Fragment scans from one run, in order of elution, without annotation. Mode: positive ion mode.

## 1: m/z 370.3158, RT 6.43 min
115.0865:18 121.0629:11 127.1482:13 133.0866:7 139.0744:6 165.0909:12 166.0935:4 177.0841:4 209.1194:4 226.1052:6 227.1278:100 228.1314:16 282.2753:4 311.2921:6 324.3226:16 325.3279:4 343.3285:4 353.3199:4

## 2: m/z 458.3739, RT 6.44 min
91.0525:8 132.0907:15 133.0875:17 135.0827:7 145.0648:7 177.1161:7 253.1437:9 271.1537:15 291.2360:12 315.1806:100 316.1822:18 317.1794:9 336.2655:8 363.3156:7 397.2998:7 441.3214:73 442.3219:27 443.3307:13

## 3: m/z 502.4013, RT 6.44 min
133.0854:10 177.1116:12 210.1213:6 239.1501:7 291.2312:14 315.1767:10 335.2567:9 359.2061:39 360.2113:19 407.3375:100 408.3403:28 409.3384:7 424.3628:43 425.3654:18 441.3244:12 485.3461:74 486.3511:24 497.1987:7

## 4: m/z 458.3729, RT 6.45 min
121.0639:6 133.0856:16 165.0899:8 177.1115:9 209.1165:6 221.1342:3 227.1302:4 247.2026:3 271.1533:7 291.2312:7 315.1795:100 316.1837:21 363.3162:4 397.2970:5 441.3206:63 442.3250:14 443.3221:4 445.2287:4

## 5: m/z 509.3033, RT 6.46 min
105.0684:2 111.0395:2 113.0586:2 133.0832:3 166.0891:2 217.1585:2 231.1204:2 243.1148:4 245.2236:2 339.2854:2 408.3412:2 421.2249:2 422.2240:2 429.3180:57 430.3214:10 485.8028:3 506.3069:7 507.3287:100

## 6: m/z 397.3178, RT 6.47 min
121.0643:16 133.0581:4 133.0865:11 163.0763:9 165.0891:17 166.0909:6 177.1133:9 209.1168:15 210.1222:5 227.1285:11 270.1381:4 271.1544:100 272.1594:13 273.1556:5 291.2313:6 302.7371:4 323.0938:4 353.2153:4

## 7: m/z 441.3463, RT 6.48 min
99.0060:19 113.1326:14 121.0640:27 122.0639:14 133.0845:28 165.0906:27 177.1111:18 180.9804:13 198.9889:30 209.1182:19 247.2064:26 271.1483:13 291.2360:51 315.1810:100 316.1820:48 335.1655:10 335.2581:13 411.2808:10

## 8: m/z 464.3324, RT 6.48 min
127.0376:11 177.0856:10 186.0740:27 186.1355:10 215.0876:16 243.1763:10 298.2465:10 314.2743:10 315.0819:12 333.0957:11 377.1908:14 392.2653:10 429.3053:10 444.3429:12 445.2330:27 461.0446:10 462.2814:100 462.3946:10

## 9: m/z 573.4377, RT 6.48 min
103.0767:33 133.0835:49 177.1083:68 207.1377:33 265.1693:39 333.1845:45 411.1961:36 481.3574:34 546.7809:33 563.9189:33 564.3837:34 564.8951:93 565.6624:33 568.3702:47 570.4000:34 570.4564:100 571.4513:49 571.9082:91

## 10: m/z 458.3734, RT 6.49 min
121.0649:5 133.0864:24 134.0914:4 165.0923:11 177.1124:7 209.1178:12 227.1276:5 271.1513:10 291.2311:10 314.1586:4 315.1807:100 316.1823:20 317.1853:5 397.2920:5 440.2982:4 441.3199:82 442.3236:22 443.3259:6

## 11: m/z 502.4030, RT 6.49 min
121.1075:8 133.0842:26 147.0848:10 166.0913:10 177.1121:8 178.1142:9 199.1258:7 247.2020:8 291.2316:16 315.1826:7 335.2591:12 359.2062:54 360.2068:10 407.3330:8 441.3238:7 460.1749:7 485.3479:100 486.3517:37

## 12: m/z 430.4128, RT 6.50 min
97.0993:10 107.0873:9 108.0875:10 133.1049:10 134.0931:12 172.9928:10 173.1301:12 217.2033:12 233.1217:10 311.2926:100 312.2981:27 313.3013:20 356.2484:11 379.3051:10 412.3257:10 414.3184:9 419.2336:9 428.3770:15

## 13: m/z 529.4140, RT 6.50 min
133.0858:13 177.1129:7 199.0939:8 283.1737:8 437.2753:7 440.2557:8 451.3641:35 520.8724:100 521.3724:44 521.8736:13 523.3439:24 523.8413:19 524.3622:8 526.3038:8 526.4318:35 527.3237:11 527.4371:15 527.8729:15

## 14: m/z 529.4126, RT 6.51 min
276.2110:16 333.1945:21 451.3627:100 452.3658:25 453.3652:16 498.8614:36 520.8694:96 521.3723:76 522.3756:18 523.3461:46 524.3505:20 524.8671:20 525.3727:19 526.3044:28 526.4277:64 527.3942:21 527.4366:24 527.8752:20

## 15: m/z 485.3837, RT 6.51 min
133.0853:24 233.0803:11 295.6917:12 333.1866:12 384.2399:16 395.2324:15 407.3431:17 465.3831:17 468.8314:11 476.8440:100 477.3441:77 477.8422:30 479.3201:61 479.8218:31 480.3192:15 482.4001:17 483.7981:11 483.8502:14

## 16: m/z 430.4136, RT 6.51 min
102.0700:30 129.0263:26 129.0557:25 153.1213:23 155.0388:24 177.1122:46 177.1598:25 185.1368:28 188.1046:29 246.1119:25 265.2010:24 311.2933:100 312.3018:44 329.1885:39 340.2074:24 393.3497:38 394.3572:30 428.3714:54

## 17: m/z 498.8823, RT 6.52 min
117.0903:37 133.0867:49 156.0952:35 221.1389:44 263.1426:44 315.1880:37 370.3263:41 406.2506:42 406.7498:47 415.2534:41 458.3838:50 485.3425:73 487.3059:64 490.3384:49 491.8357:81 492.8291:64 493.3836:36 497.3170:100

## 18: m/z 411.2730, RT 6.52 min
89.0633:14 103.0525:13 119.0820:14 121.0638:20 133.0897:15 161.1279:25 165.0948:15 173.1342:16 183.0990:15 189.1285:14 241.1191:16 271.1550:100 291.2298:27 371.1639:16 393.3491:21 397.2911:35 397.3575:19 397.4289:14

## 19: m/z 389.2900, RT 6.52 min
131.0850:11 132.0885:6 133.0821:6 142.0692:7 149.0247:6 173.1329:100 174.1357:9 185.1306:13 195.1332:8 225.2165:6 241.2518:6 255.2114:44 256.2129:10 303.1871:6 311.2527:7 349.1930:6 378.1871:7 387.2484:10

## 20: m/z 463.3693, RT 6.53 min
133.0853:10 177.1130:9 254.1405:4 265.1661:5 276.1566:4 362.2237:10 362.7290:6 370.7336:8 371.2347:4 373.2110:8 403.3085:4 446.3133:6 454.8295:100 455.3297:46 455.8320:16 457.3060:48 457.8085:18 461.8403:6

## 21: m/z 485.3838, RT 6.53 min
133.0840:14 177.1135:8 188.1006:9 295.6858:9 316.2195:9 333.1862:10 384.2342:10 384.7339:7 392.7484:12 393.2411:8 465.3762:14 476.8420:100 477.3458:75 477.8494:17 479.3194:25 479.8180:24 482.4010:29 483.8539:20

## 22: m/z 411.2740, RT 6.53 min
119.0466:16 121.0682:20 133.0850:26 136.1151:18 147.1243:16 151.1497:18 171.0321:17 177.0926:21 247.2048:18 271.1537:100 295.2382:24 313.2144:15 315.2833:17 371.1639:38 377.1941:18 393.2584:15 397.2955:49 409.2667:20

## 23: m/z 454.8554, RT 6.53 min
124.0800:26 133.0856:70 177.1096:40 188.1073:30 221.1345:45 243.1539:72 257.2496:41 274.1719:40 362.2227:100 362.7242:34 370.7338:60 371.2248:31 373.2134:86 439.3034:27 441.3210:38 443.7798:38 446.3152:43 453.2920:73

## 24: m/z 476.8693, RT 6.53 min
133.0884:53 177.1141:56 221.1367:55 265.1673:78 384.2393:52 443.7837:52 458.8329:97 463.3589:51 465.2924:64 468.3315:91 469.8204:100 470.3318:51 473.3347:51 474.3064:51 474.3486:91 474.7705:52 475.3048:70 475.3446:52

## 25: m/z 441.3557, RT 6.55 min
133.0866:13 177.1099:9 257.2465:9 301.2738:8 340.2085:17 341.2122:8 348.7224:12 351.1995:15 351.6991:7 424.3043:10 432.8179:100 433.3170:62 433.8187:8 435.2931:64 435.7961:30 436.2980:7 439.1899:9 439.8208:7

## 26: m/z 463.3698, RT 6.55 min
102.0679:16 133.0838:15 155.1007:12 177.1127:15 221.1370:23 298.1779:9 333.1911:10 345.2312:13 362.2233:19 371.2392:23 454.8310:100 455.3322:54 455.8323:44 457.3070:43 457.8104:34 460.3843:11 461.2727:11 461.8442:25

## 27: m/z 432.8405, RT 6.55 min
133.0866:80 177.1127:39 199.1232:36 221.1388:44 243.1499:50 257.2471:46 265.1618:53 311.2924:30 312.2960:27 314.2477:34 340.2102:90 340.7086:36 348.7251:32 349.2171:28 424.3038:100 430.3229:35 430.3885:41 431.2727:45

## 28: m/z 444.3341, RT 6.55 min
133.0851:19 213.2223:9 254.1422:13 340.2086:26 351.1995:27 351.7060:16 362.2188:11 432.8164:34 433.3178:41 433.8230:27 434.3202:13 435.2961:100 435.7954:56 436.2948:22 439.8191:12 441.3162:17 441.8280:18 442.3306:14

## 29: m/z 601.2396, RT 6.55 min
157.1202:15 232.1311:15 243.1546:13 252.1683:15 269.1167:13 287.7618:14 298.1641:14 353.2116:17 369.7250:17 416.2569:19 502.8185:16 517.3715:56 518.3724:100 519.3749:41 583.4489:24 593.9109:34 594.0743:14 596.3868:19

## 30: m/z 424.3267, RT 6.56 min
133.0853:35 164.0771:17 166.0928:17 177.1110:25 210.1177:18 232.1274:22 239.1490:25 243.1529:27 329.1818:27 340.2083:31 407.3365:51 413.2807:100 413.7857:95 414.2834:26 417.8090:23 421.7948:58 422.2986:40 422.8007:19

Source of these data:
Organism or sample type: Homo sapiens
Mass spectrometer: maXis
Material: skin swab
Study: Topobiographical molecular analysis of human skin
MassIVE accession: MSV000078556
